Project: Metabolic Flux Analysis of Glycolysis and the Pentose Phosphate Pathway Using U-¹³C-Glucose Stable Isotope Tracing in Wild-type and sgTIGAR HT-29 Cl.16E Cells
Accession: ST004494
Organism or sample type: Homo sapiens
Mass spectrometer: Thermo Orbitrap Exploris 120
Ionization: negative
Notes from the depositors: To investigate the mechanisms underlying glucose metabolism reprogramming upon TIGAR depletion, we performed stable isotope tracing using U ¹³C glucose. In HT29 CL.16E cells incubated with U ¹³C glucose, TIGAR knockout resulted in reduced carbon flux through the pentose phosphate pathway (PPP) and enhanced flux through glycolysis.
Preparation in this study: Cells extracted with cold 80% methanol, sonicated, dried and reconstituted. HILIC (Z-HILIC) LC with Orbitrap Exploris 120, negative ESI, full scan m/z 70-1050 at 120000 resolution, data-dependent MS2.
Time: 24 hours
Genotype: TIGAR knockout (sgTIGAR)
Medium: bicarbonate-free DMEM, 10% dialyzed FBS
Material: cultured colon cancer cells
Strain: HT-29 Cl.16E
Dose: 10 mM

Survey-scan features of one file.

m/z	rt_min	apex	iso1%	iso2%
322.101	4.69	2.2e5	-	-
483.133	4.69	2.0e5	-	-
75.009	4.69	2.0e5	-	-
644.129	4.69	2.0e5	26	-
398.120	4.69	1.8e6	15	-
737.226	4.69	5.4e5	23	-
234.999	4.69	4.3e5	-	-
740.236	4.69	4.2e5	20	-
830.322	4.69	2.8e5	-	-
411.165	4.69	2.6e5	-	-
388.149	4.69	2.2e5	-	-
197.022	4.69	2.2e5	-	-
595.201	4.69	2.0e5	-	-
171.006	4.70	8.4e5	-	-
113.036	4.70	8.3e5	6	-
576.229	4.70	6.6e5	20	-
655.223	4.70	6.5e5	26	-
168.043	4.70	6.0e5	-	-
401.130	4.70	5.4e5	18	-
114.020	4.70	4.5e5	-	-
658.233	4.70	4.5e5	16	-
299.101	4.70	4.5e5	-	-
77.015	4.70	4.4e5	-	-
209.155	4.70	4.1e5	16	-
272.086	4.70	3.9e5	-	-
216.024	4.70	3.4e5	-	-
243.077	4.70	2.5e5	-	-
819.229	4.70	2.2e5	-	-
430.222	4.70	2.2e5	30	-
573.219	4.70	1.2e6	19	7
202.079	4.70	9.2e5	-	-
78.959	4.70	7.4e5	-	-
228.064	4.70	4.0e5	-	-
192.023	4.70	3.8e5	-	-
184.059	4.70	3.2e5	-	-
912.325	4.70	2.2e5	-	-
91.050	4.71	1.2e6	-	-
189.013	4.71	1.0e6	-	-
259.074	4.71	6.9e5	31	-
246.079	4.71	6.2e5	-	-
261.080	4.71	4.5e5	31	19
247.082	4.71	2.6e5	-	-
191.020	4.71	2.6e5	-	-
253.144	4.71	2.2e5	23	-
203.087	4.71	5.8e5	-	-
248.086	4.71	4.5e5	-	-
364.148	4.71	8.7e5	35	9
361.138	4.71	8.4e5	-	-
362.141	4.71	8.0e5	37	-
427.589	4.71	7.3e5	69	-
258.071	4.71	6.7e5	-	-
168.989	4.71	4.3e5	-	-
424.579	4.71	3.9e5	36	-
281.087	4.72	2.1e6	-	-
282.090	4.72	1.8e6	-	-
236.077	4.72	1.3e6	-	-
284.097	4.72	1.2e6	9	-
72.009	4.72	8.6e5	-	-
427.087	4.72	7.1e5	-	-
283.093	4.72	6.6e5	-	-
112.052	4.72	4.6e5	-	-
130.087	4.72	4.1e5	-	-
237.080	4.72	1.5e6	-	-
186.038	4.72	7.2e5	-	-
189.048	4.72	4.1e5	-	-
188.045	4.72	2.4e5	-	-
447.155	4.72	2.3e5	41	-
187.042	4.73	6.1e5	-	-
92.034	4.73	5.9e5	-	-
446.152	4.73	2.4e5	-	-
192.023	4.73	1.3e6	-	-
458.192	4.73	8.6e5	-	-
461.202	4.73	4.5e5	-	-
508.219	4.73	2.5e5	-	-
190.016	4.74	1.9e6	-	-
191.020	4.74	6.8e5	-	-
459.195	4.74	6.7e5	43	-
179.056	4.74	4.6e5	-	-
353.149	4.74	4.2e5	-	-
389.126	4.74	3.8e5	-	-
416.145	4.75	1.0e6	-	-
521.192	4.75	2.8e5	39	-
520.188	4.75	2.3e5	-	-
194.906	4.75	2.7e5	-	-
201.026	4.76	1.3e6	-	-
415.146	4.76	6.2e5	-	-
430.196	4.76	3.3e5	-	-
475.167	4.76	2.0e5	23	-
478.141	4.77	1.0e6	15	-
493.192	4.77	5.8e5	-	-
484.161	4.77	2.6e5	-	-
404.105	4.78	4.4e5	19	-
87.009	4.78	1.5e6	-	-
90.019	4.79	1.7e6	-	-
117.019	4.79	5.3e5	-	-
123.048	4.79	2.6e5	-	-
177.069	4.79	2.6e5	-	-
368.127	4.79	2.5e5	-	-
308.099	4.79	1.8e6	15	-
286.124	4.79	1.7e6	5	-
162.068	4.79	1.4e6	5	-
311.109	4.79	1.2e6	9	-
76.031	4.79	1.1e6	-	-
317.129	4.79	9.1e5	-	-
242.098	4.79	2.5e5	-	-
401.139	4.79	2.2e5	-	-
106.042	4.80	1.1e6	-	-
91.050	4.80	9.2e5	-	-
318.132	4.80	5.3e5	-	-
172.022	4.80	2.2e5	-	-
117.019	4.80	8.6e5	-	-
185.076	4.80	7.3e5	-	-
177.041	4.80	6.5e5	6	18
159.030	4.80	5.9e5	-	-
85.029	4.80	5.0e5	-	-
301.125	4.80	3.3e5	-	-
633.035	4.80	3.2e5	-	-
77.015	4.80	2.8e5	-	-
261.083	4.80	2.4e5	-	-
97.029	4.80	2.0e5	-	-
367.105	4.80	6.3e5	12	-
195.051	4.80	5.7e5	-	-
125.024	4.80	5.5e5	-	-
203.087	4.80	4.9e5	-	-
99.009	4.80	4.6e5	-	-
469.029	4.80	4.6e5	18	-
168.989	4.80	4.1e5	-	-
345.015	4.80	2.6e5	-	-
124.007	4.80	2.1e5	-	-
739.000	4.80	2.1e5	24	-
72.993	4.80	2.0e5	-	-
359.119	4.81	7.4e5	12	-
656.997	4.81	3.7e5	20	-
101.024	4.81	3.2e5	-	-
590.967	4.81	2.0e5	-	-
410.987	4.81	4.8e5	-	-
551.032	4.81	3.5e5	-	-
492.991	4.81	2.6e5	17	-
328.984	4.81	2.1e5	-	-
574.994	4.82	3.9e5	17	-
509.022	4.82	2.1e5	-	-
92.034	4.83	5.2e5	-	-
112.052	4.83	4.6e5	-	-
278.981	4.83	3.9e5	-	-
267.049	4.83	6.2e5	-	-
387.026	4.84	7.3e5	-	-
116.929	4.85	1.3e6	-	-
116.972	4.85	3.1e5	-	-
247.032	4.86	2.7e5	-	-
290.137	4.86	3.9e5	-	-
353.149	4.86	2.6e5	-	-
427.019	4.86	2.2e5	-	-
116.072	4.87	7.7e5	7	-
146.966	4.88	2.1e6	-	-
91.050	4.88	8.1e5	-	-
194.906	4.89	1.1e6	-	-
116.973	4.91	3.2e5	-	-
92.034	4.95	4.7e5	-	-
143.991	4.96	7.1e5	-	-
194.906	4.97	1.1e6	-	-
168.025	5.00	1.3e6	2	5
374.083	5.00	6.0e5	4	-
314.062	5.00	4.2e5	-	-
114.056	5.00	2.6e5	-	-
456.087	5.00	2.1e5	-	-
85.004	5.02	6.7e5	-	-
194.906	5.04	1.1e6	-	-
116.973	5.04	3.2e5	-	-
134.895	5.06	4.3e5	-	-
91.050	5.07	6.1e5	-	-
265.033	5.07	4.4e5	-	-
78.959	5.08	3.5e5	-	-
103.004	5.10	4.6e5	-	-
152.996	5.11	9.3e5	-	-
114.056	5.11	2.8e5	-	-
130.087	5.11	4.0e5	-	-
190.074	5.11	2.0e5	-	-
168.989	5.12	4.1e5	-	-
527.000	5.12	3.5e5	-	-
195.051	5.12	3.5e5	-	-
528.004	5.12	3.3e5	-	-
697.096	5.12	2.9e5	22	-
382.122	5.12	2.8e5	-	-
118.070	5.12	2.5e5	-	-
473.068	5.12	2.5e5	-	-
152.996	5.12	1.6e6	4	-
688.124	5.12	1.1e6	25	12
454.096	5.12	9.0e5	18	12
533.089	5.12	8.5e5	13	9
91.050	5.12	7.7e5	-	-
313.974	5.12	6.8e5	10	-
302.036	5.12	5.5e5	-	-
378.055	5.12	4.8e5	-	-
777.304	5.12	4.7e5	60	-
925.162	5.12	4.5e5	33	16
770.128	5.12	4.0e5	27	15
691.134	5.12	3.6e5	33	-
666.143	5.12	3.3e5	22	-
215.046	5.12	2.8e5	-	-
556.165	5.12	2.1e5	24	-
